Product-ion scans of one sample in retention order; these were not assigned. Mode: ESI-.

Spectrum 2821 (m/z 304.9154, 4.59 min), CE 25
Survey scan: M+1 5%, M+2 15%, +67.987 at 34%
w, ≤ 10 %: 276.9201, 304.9151
m, 10–30 %: 146.9609
s, > 30 %: 174.9560

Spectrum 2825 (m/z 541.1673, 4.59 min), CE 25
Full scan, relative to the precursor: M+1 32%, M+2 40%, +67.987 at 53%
w, ≤ 10 %: 114.9390, 146.9597, 173.0964, 268.8863, 274.0538
m, 10–30 %: 278.9160, 378.8853, 473.2699
s, > 30 %: 174.9562, 411.2086, 541.1668

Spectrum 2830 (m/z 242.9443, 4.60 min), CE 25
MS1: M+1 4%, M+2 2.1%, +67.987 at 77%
w, ≤ 10 %: 148.9566
m, 10–30 %: 146.9609
s, > 30 %: 174.9560

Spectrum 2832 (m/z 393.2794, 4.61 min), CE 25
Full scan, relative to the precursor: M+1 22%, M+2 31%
s, > 30 %: 79.8794, 100.0278, 174.9556, 188.9502, 189.0087, 189.9318, 214.9729, 262.9369, 325.1855

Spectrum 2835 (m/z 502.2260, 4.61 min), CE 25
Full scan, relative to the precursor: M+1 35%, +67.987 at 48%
m, 10–30 %: 146.9757, 209.9072, 248.0061, 341.2156, 382.1365, 422.2286
s, > 30 %: 174.9562, 190.9648, 304.9164, 385.2074, 429.1953

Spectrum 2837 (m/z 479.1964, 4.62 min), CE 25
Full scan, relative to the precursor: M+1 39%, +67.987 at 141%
w, ≤ 10 %: 85.9538, 138.8382
m, 10–30 %: 138.9272, 191.9465, 206.9154, 216.9459, 342.8951
s, > 30 %: 174.9568, 274.9048, 411.2095

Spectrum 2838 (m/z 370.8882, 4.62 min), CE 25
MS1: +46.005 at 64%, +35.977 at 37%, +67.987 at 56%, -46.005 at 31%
m, 10–30 %: 181.9713, 215.8992, 218.9836, 234.9121
s, > 30 %: 166.9238, 174.9558

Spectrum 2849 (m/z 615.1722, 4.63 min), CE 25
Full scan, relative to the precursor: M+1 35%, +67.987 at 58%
m, 10–30 %: 112.9311, 112.9857, 242.9451, 496.0170, 580.0433, 602.8834
s, > 30 %: 174.9561, 213.7636, 213.7860, 274.9047, 342.8930, 410.8813, 411.2099, 610.3443

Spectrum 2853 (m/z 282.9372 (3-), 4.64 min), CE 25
w, ≤ 10 %: 88.7186, 107.4468, 120.3814, 128.5124, 146.9823, 149.8459, 224.8172, 304.4425, 376.8664
m, 10–30 %: 152.9780, 174.9554, 214.9494, 216.0003
s, > 30 %: 146.9610

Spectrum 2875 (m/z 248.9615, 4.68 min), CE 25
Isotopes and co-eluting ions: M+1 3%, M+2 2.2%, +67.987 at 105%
w, ≤ 10 %: 136.9091, 136.9316, 180.9234, 180.9729, 198.9237, 214.1510, 214.1750
m, 10–30 %: 180.9120
s, > 30 %: 112.9850

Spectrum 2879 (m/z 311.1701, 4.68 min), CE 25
w, ≤ 10 %: 146.9609, 242.9442, 267.0305, 282.8804, 311.1702
s, > 30 %: 174.9561

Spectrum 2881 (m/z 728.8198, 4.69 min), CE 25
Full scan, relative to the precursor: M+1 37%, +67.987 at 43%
s, > 30 %: 112.9851, 166.0284, 304.9164, 388.8918

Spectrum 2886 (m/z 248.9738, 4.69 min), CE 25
w, ≤ 10 %: 136.9094, 154.9737, 180.9236, 180.9726, 198.9220, 220.9092
m, 10–30 %: 180.9121
s, > 30 %: 112.9850, 248.9741

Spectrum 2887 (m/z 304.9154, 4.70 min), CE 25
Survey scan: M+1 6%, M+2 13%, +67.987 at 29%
w, ≤ 10 %: 248.9253, 276.9202, 304.9156
m, 10–30 %: 146.9608
s, > 30 %: 174.9560

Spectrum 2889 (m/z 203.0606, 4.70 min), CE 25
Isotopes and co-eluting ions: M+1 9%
w, ≤ 10 %: 114.9380, 115.9202, 118.9655, 146.9606, 156.9550, 156.9993, 158.9976, 175.0645, 184.8771, 184.9489, 201.0440
m, 10–30 %: 203.0605
s, > 30 %: 161.0131

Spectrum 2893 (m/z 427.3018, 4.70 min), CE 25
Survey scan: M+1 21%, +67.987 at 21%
m, 10–30 %: 154.1863, 174.9557, 213.9592, 213.9786, 291.8870, 301.9098
s, > 30 %: 349.3244, 393.3136

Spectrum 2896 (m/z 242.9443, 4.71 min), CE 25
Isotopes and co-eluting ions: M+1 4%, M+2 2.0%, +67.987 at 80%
w, ≤ 10 %: 148.9564
m, 10–30 %: 146.9608
s, > 30 %: 174.9560

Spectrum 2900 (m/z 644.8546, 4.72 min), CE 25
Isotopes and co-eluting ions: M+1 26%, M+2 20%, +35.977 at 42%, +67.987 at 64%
w, ≤ 10 %: 218.7985
m, 10–30 %: 174.9563, 213.8522, 372.9079
s, > 30 %: 304.9149

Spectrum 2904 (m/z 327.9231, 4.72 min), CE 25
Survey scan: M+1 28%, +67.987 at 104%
w, ≤ 10 %: 170.0963, 239.2845, 240.0678, 261.9983
m, 10–30 %: 214.0696
s, > 30 %: 191.9465

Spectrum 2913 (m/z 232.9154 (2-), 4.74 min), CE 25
w, ≤ 10 %: 96.9594, 138.9277, 146.9603, 172.9766, 173.1075, 174.0133, 186.9292, 186.9474, 190.9888, 213.5944
m, 10–30 %: 96.9688, 136.9319, 164.9584
s, > 30 %: 164.9270

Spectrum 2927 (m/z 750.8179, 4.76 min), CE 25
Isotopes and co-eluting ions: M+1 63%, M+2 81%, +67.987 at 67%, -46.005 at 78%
s, > 30 %: 86.2962, 89.5124, 112.9850, 145.9406, 316.7824

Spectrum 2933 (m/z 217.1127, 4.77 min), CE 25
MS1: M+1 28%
w, ≤ 10 %: 87.0082, 115.9197, 120.9535, 200.8809
m, 10–30 %: 96.9595, 127.8697, 133.0179, 148.9489, 148.9578, 159.8604, 213.7640, 217.1129
s, > 30 %: 146.9610, 175.0650

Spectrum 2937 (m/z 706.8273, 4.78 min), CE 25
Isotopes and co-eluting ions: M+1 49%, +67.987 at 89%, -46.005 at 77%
m, 10–30 %: 154.8959, 364.9854
s, > 30 %: 112.9851, 174.9564, 304.9157, 434.8762

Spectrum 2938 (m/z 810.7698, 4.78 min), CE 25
s, > 30 %: 103.0227, 112.9849, 268.0993, 305.9123, 542.3365

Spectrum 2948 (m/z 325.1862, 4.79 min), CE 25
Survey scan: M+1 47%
w, ≤ 10 %: 108.9232, 126.9045, 145.9417, 146.9607, 180.8072, 210.9505, 215.1129, 282.8809
m, 10–30 %: 174.9556
s, > 30 %: 189.0085, 325.1848

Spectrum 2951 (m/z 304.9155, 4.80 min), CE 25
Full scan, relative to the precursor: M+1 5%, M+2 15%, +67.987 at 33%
w, ≤ 10 %: 248.9254, 276.9196, 304.9146
m, 10–30 %: 146.9608
s, > 30 %: 174.9560

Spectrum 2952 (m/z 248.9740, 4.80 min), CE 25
w, ≤ 10 %: 136.9097, 136.9318, 180.9236, 180.9730, 214.1251
m, 10–30 %: 180.9121
s, > 30 %: 112.9850, 248.9741

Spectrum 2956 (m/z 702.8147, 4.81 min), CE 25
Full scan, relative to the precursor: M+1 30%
s, > 30 %: 112.9854, 129.8268, 226.9677, 232.2932, 278.9158, 294.8872, 304.9141, 419.6852, 430.8684

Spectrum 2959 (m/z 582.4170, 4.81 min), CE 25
w, ≤ 10 %: 99.8651, 102.9823, 294.8885
m, 10–30 %: 112.9851, 121.8804, 310.9343, 378.8625, 512.2327, 523.3091, 525.1731
s, > 30 %: 174.9560, 242.9440, 522.3929

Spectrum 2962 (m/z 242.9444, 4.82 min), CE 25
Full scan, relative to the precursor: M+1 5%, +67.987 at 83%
w, ≤ 10 %: 148.9567
m, 10–30 %: 146.9609
s, > 30 %: 174.9561

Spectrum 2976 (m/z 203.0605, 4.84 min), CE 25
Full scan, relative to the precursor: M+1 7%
w, ≤ 10 %: 75.0431, 114.9382, 115.9202, 156.9549, 156.9990, 158.9971, 175.0653, 201.0462
m, 10–30 %: 118.9657, 203.0605
s, > 30 %: 161.0130

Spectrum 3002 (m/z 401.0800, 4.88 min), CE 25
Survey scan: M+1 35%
m, 10–30 %: 150.9363, 168.2121, 174.9558, 180.9723, 213.7602, 248.9063, 264.8751, 264.9388, 301.9434, 313.1020
s, > 30 %: 112.9850, 213.7829, 331.1113, 357.0908

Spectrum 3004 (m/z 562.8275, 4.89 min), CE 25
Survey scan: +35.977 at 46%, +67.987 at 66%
s, > 30 %: 79.1145, 102.0500, 112.9850, 163.1425, 542.3476

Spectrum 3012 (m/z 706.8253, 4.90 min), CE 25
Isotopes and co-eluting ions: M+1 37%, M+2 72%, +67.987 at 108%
m, 10–30 %: 170.0988, 174.9553, 201.9850, 212.0507, 294.1009, 303.2464, 335.2251, 601.6663
s, > 30 %: 112.9854, 214.8273, 304.9140, 434.8746

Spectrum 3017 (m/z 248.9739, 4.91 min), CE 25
w, ≤ 10 %: 136.9096, 136.9320, 180.9236, 180.9731, 198.9220
m, 10–30 %: 180.9121
s, > 30 %: 112.9850, 248.9742

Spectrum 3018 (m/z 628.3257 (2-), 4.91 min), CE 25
m, 10–30 %: 94.8871, 97.0132, 128.2917, 168.8255, 174.9554, 179.3570, 193.8097, 278.9146, 535.7715, 611.9891, 785.5724
s, > 30 %: 214.1393, 288.9373, 492.3480

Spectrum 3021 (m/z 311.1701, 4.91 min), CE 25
w, ≤ 10 %: 146.9607, 242.9443, 282.8811, 311.1697
s, > 30 %: 174.9559

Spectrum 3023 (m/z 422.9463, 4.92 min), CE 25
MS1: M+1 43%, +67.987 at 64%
m, 10–30 %: 174.9561, 218.9532, 370.8539
s, > 30 %: 218.9829

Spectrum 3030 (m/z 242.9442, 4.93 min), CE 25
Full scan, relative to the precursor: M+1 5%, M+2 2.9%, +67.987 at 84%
w, ≤ 10 %: 148.9569
m, 10–30 %: 146.9608
s, > 30 %: 174.9560

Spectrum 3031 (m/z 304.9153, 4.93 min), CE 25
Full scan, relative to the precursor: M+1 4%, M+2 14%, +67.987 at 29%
w, ≤ 10 %: 213.9023, 248.9246, 276.9199, 304.9150
m, 10–30 %: 146.9608
s, > 30 %: 174.9559

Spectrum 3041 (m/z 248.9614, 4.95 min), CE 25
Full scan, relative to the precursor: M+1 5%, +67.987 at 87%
w, ≤ 10 %: 136.9317, 180.9235, 180.9736
m, 10–30 %: 180.9120
s, > 30 %: 112.9849

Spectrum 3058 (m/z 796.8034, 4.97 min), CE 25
s, > 30 %: 112.9850, 304.9154, 388.8885, 566.0679

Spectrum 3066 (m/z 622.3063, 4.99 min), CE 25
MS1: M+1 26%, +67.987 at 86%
w, ≤ 10 %: 91.9234, 105.1194, 148.1029, 301.9550, 313.0158, 343.1702, 472.1960, 557.0175
m, 10–30 %: 304.9138, 492.3474
s, > 30 %: 622.3066

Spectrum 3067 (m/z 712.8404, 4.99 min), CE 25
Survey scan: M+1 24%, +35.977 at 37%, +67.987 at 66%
w, ≤ 10 %: 82.0823, 225.0160, 335.9909, 358.0049
m, 10–30 %: 112.9853, 174.9559, 372.9024
s, > 30 %: 304.9153

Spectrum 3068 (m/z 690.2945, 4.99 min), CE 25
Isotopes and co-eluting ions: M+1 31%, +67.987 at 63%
w, ≤ 10 %: 98.0118, 135.9015, 185.1232, 310.0824, 333.1948, 354.8992
m, 10–30 %: 112.9846, 174.9556, 304.9138
s, > 30 %: 622.3044

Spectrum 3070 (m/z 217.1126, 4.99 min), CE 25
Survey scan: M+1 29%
w, ≤ 10 %: 115.9194, 120.9537, 156.8943, 170.8825
m, 10–30 %: 96.9591, 127.8693, 133.0180, 148.9488, 148.9567, 159.8594, 217.1125
s, > 30 %: 146.9604, 175.0652

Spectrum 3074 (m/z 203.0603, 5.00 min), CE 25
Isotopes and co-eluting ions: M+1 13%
w, ≤ 10 %: 105.0124, 114.9381, 115.9203, 118.9654, 156.9543, 156.9990, 158.9271, 158.9974, 175.0655, 195.1084
m, 10–30 %: 203.0603
s, > 30 %: 161.0130

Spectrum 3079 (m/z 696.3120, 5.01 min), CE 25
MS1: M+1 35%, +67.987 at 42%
w, ≤ 10 %: 108.9778
m, 10–30 %: 278.9171, 288.9343, 424.6505, 455.1388, 560.3373
s, > 30 %: 112.9849, 492.3489

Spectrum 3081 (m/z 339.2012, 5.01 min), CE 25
w, ≤ 10 %: 158.9274, 180.7814, 203.9366, 288.9035
s, > 30 %: 339.2008

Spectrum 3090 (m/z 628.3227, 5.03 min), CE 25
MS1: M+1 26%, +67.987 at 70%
w, ≤ 10 %: 174.9559, 424.8435, 426.6888, 570.7250
m, 10–30 %: 112.9848, 288.9373, 301.9485, 560.3364
s, > 30 %: 492.3480

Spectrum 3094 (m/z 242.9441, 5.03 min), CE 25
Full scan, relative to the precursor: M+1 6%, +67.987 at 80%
w, ≤ 10 %: 148.9564
m, 10–30 %: 146.9608
s, > 30 %: 174.9559

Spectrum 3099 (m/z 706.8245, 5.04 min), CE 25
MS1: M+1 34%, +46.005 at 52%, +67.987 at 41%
m, 10–30 %: 174.9567, 255.3091, 515.1810
s, > 30 %: 112.9848, 214.0892, 301.9063, 304.9159, 434.8753

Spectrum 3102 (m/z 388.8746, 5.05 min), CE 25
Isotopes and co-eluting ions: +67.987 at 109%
w, ≤ 10 %: 114.8980
m, 10–30 %: 146.9600, 184.9511, 232.9226, 252.9102, 276.8977, 301.9038
s, > 30 %: 174.9558

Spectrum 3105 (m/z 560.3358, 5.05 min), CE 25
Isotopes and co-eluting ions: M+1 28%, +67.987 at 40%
w, ≤ 10 %: 78.9581, 174.9561, 196.0385, 214.2233, 214.2443, 278.9180, 288.9381, 291.3594, 424.8434, 560.3364
s, > 30 %: 492.3479

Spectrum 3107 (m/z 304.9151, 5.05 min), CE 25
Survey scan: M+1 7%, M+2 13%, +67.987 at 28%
w, ≤ 10 %: 248.9235, 276.9205, 304.9149
m, 10–30 %: 146.9607
s, > 30 %: 174.9558

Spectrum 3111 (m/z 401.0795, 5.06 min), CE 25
m, 10–30 %: 174.9566, 180.9733, 215.8151, 215.8361, 248.9069, 258.3096, 258.8942, 264.8749, 264.9373, 313.0991, 315.1618
s, > 30 %: 112.9853, 331.1114, 357.0888

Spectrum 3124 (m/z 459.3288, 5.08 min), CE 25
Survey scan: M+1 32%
w, ≤ 10 %: 134.8971, 254.9197
m, 10–30 %: 174.9557
s, > 30 %: 459.3285

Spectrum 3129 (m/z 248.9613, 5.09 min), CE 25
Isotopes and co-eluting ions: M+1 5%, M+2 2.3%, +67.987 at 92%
w, ≤ 10 %: 136.9095, 136.9316, 180.9231, 180.9733, 220.9138
m, 10–30 %: 180.9118
s, > 30 %: 112.9849

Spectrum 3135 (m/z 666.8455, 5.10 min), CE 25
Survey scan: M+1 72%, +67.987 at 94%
s, > 30 %: 112.9852, 174.9560, 215.1543, 238.2625, 242.9458, 282.0851, 320.7616, 326.9182, 406.3344, 543.0975, 641.0320

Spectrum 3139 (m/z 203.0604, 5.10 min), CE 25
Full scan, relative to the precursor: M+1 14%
w, ≤ 10 %: 81.0793, 114.9380, 115.9201, 118.9658, 146.9610, 156.9550, 156.9997, 158.9977, 166.1889, 175.0652, 184.9507, 201.0448
m, 10–30 %: 203.0602
s, > 30 %: 161.0128

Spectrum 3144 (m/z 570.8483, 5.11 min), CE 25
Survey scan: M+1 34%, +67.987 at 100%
w, ≤ 10 %: 425.9560, 552.8185
m, 10–30 %: 213.7704, 213.7942, 301.9036
s, > 30 %: 174.9560, 304.9151, 434.8761

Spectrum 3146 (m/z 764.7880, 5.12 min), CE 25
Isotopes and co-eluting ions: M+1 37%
s, > 30 %: 112.9851, 226.0381, 270.1951, 288.9377, 420.4902, 583.5484, 761.3218

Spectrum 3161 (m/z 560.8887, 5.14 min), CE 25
m, 10–30 %: 100.0675, 214.1240, 294.8864, 301.9453
s, > 30 %: 174.9572, 214.1452, 278.9161, 288.9380, 493.3523

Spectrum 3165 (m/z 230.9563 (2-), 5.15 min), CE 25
w, ≤ 10 %: 79.6275, 89.0237, 94.9242, 156.9551, 195.0817, 200.7415, 202.8868, 202.9620, 209.9684, 215.4057, 230.9565, 301.4697, 306.6138
s, > 30 %: 184.9502

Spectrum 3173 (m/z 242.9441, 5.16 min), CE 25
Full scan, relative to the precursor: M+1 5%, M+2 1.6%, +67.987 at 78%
w, ≤ 10 %: 148.9564
m, 10–30 %: 146.9607
s, > 30 %: 174.9558

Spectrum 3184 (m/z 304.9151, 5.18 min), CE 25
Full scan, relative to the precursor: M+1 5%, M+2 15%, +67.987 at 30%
w, ≤ 10 %: 276.9199, 304.9156
m, 10–30 %: 146.9608
s, > 30 %: 174.9559

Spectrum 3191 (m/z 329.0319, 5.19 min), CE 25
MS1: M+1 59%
m, 10–30 %: 146.9600, 184.0096, 282.8578
s, > 30 %: 90.9328, 146.9230, 174.9560, 192.9301, 197.0608, 241.0498, 285.0418

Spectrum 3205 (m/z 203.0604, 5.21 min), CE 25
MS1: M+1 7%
w, ≤ 10 %: 99.9250, 114.9379, 118.9656, 146.9619, 156.9983, 158.9972, 160.8924, 175.0651, 184.9505, 199.8280, 201.0444
m, 10–30 %: 203.0605
s, > 30 %: 161.0129

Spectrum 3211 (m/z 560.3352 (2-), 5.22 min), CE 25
m, 10–30 %: 90.7975, 112.9851, 160.3426, 171.2405, 174.9553, 199.6287, 218.0518, 218.3208, 262.5108, 263.4290, 267.7188, 278.9153
s, > 30 %: 288.9388, 492.3468

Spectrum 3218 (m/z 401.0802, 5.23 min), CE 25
m, 10–30 %: 100.1375, 180.9725, 196.8876, 204.0919, 248.9024, 264.8760, 264.9393, 301.9491
s, > 30 %: 112.9850, 313.0992, 331.1104, 357.0897

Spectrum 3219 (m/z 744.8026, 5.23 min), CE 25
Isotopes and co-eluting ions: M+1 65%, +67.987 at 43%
s, > 30 %: 88.0597, 112.9850, 130.8451, 177.0783, 278.9153, 301.9021, 305.0530, 404.8623, 411.1451, 489.5648, 540.8423, 634.9203

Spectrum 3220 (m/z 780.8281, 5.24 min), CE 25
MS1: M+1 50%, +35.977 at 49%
m, 10–30 %: 77.9249, 90.9200, 102.9553, 174.9563, 372.9012, 440.8265, 448.0988
s, > 30 %: 112.9846, 304.9137, 440.8902

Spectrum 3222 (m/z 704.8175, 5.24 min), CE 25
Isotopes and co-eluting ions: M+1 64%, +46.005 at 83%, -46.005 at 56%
s, > 30 %: 78.5019, 112.2266, 112.9850, 124.5080, 184.5241, 215.5700, 296.8824

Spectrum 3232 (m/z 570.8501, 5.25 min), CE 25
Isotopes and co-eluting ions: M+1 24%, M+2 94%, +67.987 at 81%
w, ≤ 10 %: 197.0094, 213.8315
m, 10–30 %: 213.9673, 560.4026
s, > 30 %: 174.9554, 304.9153, 434.8741

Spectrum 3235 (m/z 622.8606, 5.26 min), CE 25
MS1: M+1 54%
m, 10–30 %: 75.0171, 224.1998
s, > 30 %: 128.8694, 174.9554, 304.9161, 431.2540, 445.1046

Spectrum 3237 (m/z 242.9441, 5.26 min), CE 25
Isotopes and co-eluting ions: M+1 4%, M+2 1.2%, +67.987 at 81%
w, ≤ 10 %: 148.9562
m, 10–30 %: 146.9607
s, > 30 %: 174.9558

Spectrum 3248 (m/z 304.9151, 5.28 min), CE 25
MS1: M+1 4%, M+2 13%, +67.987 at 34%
w, ≤ 10 %: 276.9204, 304.9151
m, 10–30 %: 146.9607
s, > 30 %: 174.9558

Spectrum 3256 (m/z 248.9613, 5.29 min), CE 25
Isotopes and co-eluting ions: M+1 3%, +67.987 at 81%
w, ≤ 10 %: 136.9321, 180.9229, 180.9732
m, 10–30 %: 180.9118
s, > 30 %: 112.9849

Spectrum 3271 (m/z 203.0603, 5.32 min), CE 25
w, ≤ 10 %: 114.9382, 115.9205, 118.9656, 146.9609, 156.9993, 157.1227, 158.9974, 160.8926, 175.0655, 184.8789, 184.9492, 201.0435
m, 10–30 %: 203.0602
s, > 30 %: 161.0129

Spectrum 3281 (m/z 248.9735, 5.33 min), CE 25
w, ≤ 10 %: 136.9319, 180.9227, 180.9732
m, 10–30 %: 180.9119
s, > 30 %: 112.9849, 248.9739

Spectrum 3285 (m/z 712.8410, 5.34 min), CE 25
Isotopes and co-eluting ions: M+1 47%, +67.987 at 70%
w, ≤ 10 %: 100.9304, 117.0173, 317.3354
m, 10–30 %: 112.9850, 174.9561, 301.9084, 372.9034, 440.8938, 508.8159
s, > 30 %: 304.9145

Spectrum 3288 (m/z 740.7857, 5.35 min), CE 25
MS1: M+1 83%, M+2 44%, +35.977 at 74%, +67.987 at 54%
s, > 30 %: 112.9850, 213.9895, 214.0099, 341.3682, 468.8409

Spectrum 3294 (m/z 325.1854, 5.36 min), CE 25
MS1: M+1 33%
w, ≤ 10 %: 126.9037, 144.9044, 146.9613, 161.9659, 188.9499, 233.1408, 272.8073
m, 10–30 %: 174.9565, 189.0084, 214.2698
s, > 30 %: 325.1841

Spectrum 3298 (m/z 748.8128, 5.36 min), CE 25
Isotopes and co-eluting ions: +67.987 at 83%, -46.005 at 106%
m, 10–30 %: 163.0736
s, > 30 %: 112.9847, 279.3176, 408.8727, 435.4164, 476.8636, 548.7830

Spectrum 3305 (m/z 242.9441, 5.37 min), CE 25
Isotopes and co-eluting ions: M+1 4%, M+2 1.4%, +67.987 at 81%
w, ≤ 10 %: 148.9563
m, 10–30 %: 146.9607
s, > 30 %: 174.9558

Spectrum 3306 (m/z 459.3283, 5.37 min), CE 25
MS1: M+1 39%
w, ≤ 10 %: 110.8901, 174.9553, 213.8683, 245.1504, 254.9199, 337.1026, 451.2189
s, > 30 %: 459.3283

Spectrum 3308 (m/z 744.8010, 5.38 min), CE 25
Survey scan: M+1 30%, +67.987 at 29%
s, > 30 %: 112.9852, 214.2592, 371.3382, 404.8684

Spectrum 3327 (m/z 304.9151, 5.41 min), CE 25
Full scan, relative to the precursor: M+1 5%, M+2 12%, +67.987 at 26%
w, ≤ 10 %: 248.9242, 276.9206, 304.9152
m, 10–30 %: 146.9607
s, > 30 %: 174.9558

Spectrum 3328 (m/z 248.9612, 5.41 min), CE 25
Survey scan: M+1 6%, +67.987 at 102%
w, ≤ 10 %: 136.9320, 180.9235, 180.9723
m, 10–30 %: 180.9120
s, > 30 %: 112.9849

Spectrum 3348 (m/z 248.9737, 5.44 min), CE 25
w, ≤ 10 %: 136.9318, 180.9234, 180.9732
m, 10–30 %: 180.9119
s, > 30 %: 112.9849, 248.9739

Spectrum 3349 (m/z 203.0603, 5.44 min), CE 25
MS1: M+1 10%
w, ≤ 10 %: 109.9106, 114.9379, 156.9553, 156.9991, 158.9975, 175.0652, 184.9509, 201.0450
m, 10–30 %: 118.9655, 203.0603
s, > 30 %: 161.0129

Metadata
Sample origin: Homo sapiens
Instrument: ABI Sciex 6600 TripleTOF
Study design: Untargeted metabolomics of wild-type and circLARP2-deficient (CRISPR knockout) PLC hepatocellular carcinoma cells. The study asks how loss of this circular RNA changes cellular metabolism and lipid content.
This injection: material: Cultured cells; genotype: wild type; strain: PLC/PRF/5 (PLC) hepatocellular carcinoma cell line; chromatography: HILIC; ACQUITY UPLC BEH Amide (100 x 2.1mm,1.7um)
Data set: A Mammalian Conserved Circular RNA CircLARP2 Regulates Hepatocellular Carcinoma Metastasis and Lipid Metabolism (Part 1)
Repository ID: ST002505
